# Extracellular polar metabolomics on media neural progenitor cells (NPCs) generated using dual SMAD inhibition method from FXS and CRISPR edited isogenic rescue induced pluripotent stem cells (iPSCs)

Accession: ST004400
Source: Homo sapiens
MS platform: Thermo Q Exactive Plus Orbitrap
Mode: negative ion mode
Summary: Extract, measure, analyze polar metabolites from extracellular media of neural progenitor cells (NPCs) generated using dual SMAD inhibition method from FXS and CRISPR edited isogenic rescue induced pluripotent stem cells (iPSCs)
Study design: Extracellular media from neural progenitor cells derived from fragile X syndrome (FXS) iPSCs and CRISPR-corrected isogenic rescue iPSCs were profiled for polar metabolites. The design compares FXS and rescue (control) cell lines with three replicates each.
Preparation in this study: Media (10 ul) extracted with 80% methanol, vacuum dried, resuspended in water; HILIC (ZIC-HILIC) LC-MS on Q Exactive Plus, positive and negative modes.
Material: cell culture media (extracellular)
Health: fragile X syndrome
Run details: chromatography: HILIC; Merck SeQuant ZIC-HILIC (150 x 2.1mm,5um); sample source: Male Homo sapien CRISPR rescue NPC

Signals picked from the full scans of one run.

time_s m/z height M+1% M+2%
350 203.082 2.9e6 12 -
351 89.023 1.9e7 - -
351 106.040 8.9e6 6 -
351 128.932 2.5e6 - -
351 83.024 2.3e6 - -
351 109.039 2.1e6 - -
351 91.029 1.3e6 - -
351 82.028 9.1e5 - -
354 76.969 5.8e6 - -
354 161.045 4.2e6 - -
356 94.979 2.0e7 - -
360 411.057 4.8e6 16 12
360 161.045 4.4e6 - -
360 124.990 3.1e6 3 6
360 132.056 2.3e6 - -
360 176.001 9.2e5 7 -
361 89.023 1.4e7 - -
361 84.942 1.2e6 - -
364 489.034 1.8e6 - -
364 113.023 8.9e5 - -
366 94.979 2.2e7 - -
366 76.969 6.2e6 - -
366 154.946 2.9e6 - -
369 128.034 3.3e6 - -
373 89.023 1.2e7 - -
373 76.969 6.5e6 - -
373 113.023 8.6e5 9 -
376 94.979 2.4e7 - -
376 107.035 5.5e6 - -
376 116.070 1.1e6 - -
376 118.040 1.0e6 - -
376 157.051 9.0e5 - -
376 122.035 8.9e5 - -
376 134.035 8.7e5 - -
377 154.946 4.5e6 - -
377 475.190 1.9e6 - -
377 497.173 1.6e6 19 -
380 145.051 2.2e6 6 -
380 84.942 1.4e6 - -
380 148.051 9.5e5 - -
381 128.932 3.5e6 - -
381 82.945 2.0e6 - -
384 76.969 6.4e6 - -
384 96.976 8.5e5 - -
387 116.070 3.0e7 6 1
387 122.975 5.3e6 - -
387 125.023 1.9e6 - -
387 92.974 1.3e6 - -
387 84.942 8.9e5 - -
393 94.979 2.5e7 - -
393 154.946 4.5e6 - -
393 166.053 1.4e6 - -
394 187.097 1.6e6 10 -
396 140.985 1.2e6 - -
397 76.969 6.3e6 - -
400 90.985 2.9e6 2 5
401 94.979 2.3e7 - -
401 128.932 2.0e6 - -
403 114.055 1.8e7 6 -
407 96.976 9.7e5 - -
409 180.066 2.5e7 9 -
409 354.032 4.3e6 14 2
409 383.123 1.5e6 19 3
410 76.969 6.8e6 - -
410 154.946 3.9e6 - -
410 192.087 1.6e6 8 -
414 170.996 2.3e6 4 5
417 128.932 1.8e6 - -
419 94.979 2.6e7 - -
419 89.023 7.1e6 - -
419 91.029 9.6e5 - -
419 121.051 9.4e5 - -
419 106.980 8.8e5 - -
420 76.969 6.9e6 - -
420 130.040 8.8e5 - -
422 232.924 2.9e6 - -
423 154.946 5.9e6 - -
423 128.932 1.9e6 - -
423 292.892 1.1e6 - -
426 172.957 1.4e7 - -
426 76.969 7.1e6 - -
426 173.957 1.5e6 - -
426 95.979 1.4e6 - -
426 174.954 1.0e6 - -
426 101.023 9.7e5 - -
427 94.979 2.6e7 - -
429 133.013 1.7e6 6 -
429 96.976 8.8e5 - -
430 89.023 6.6e6 - -
430 290.088 1.5e6 10 3
431 80.915 3.8e6 - -
431 78.917 3.2e6 - -
437 330.862 9.3e5 16 -
437 332.859 1.0e6 - -
440 80.915 1.6e7 - -
440 128.932 1.9e6 - -
440 254.882 3.1e6 - -
441 134.046 7.4e6 - -
441 76.969 4.5e6 - -
441 252.884 3.0e6 - -
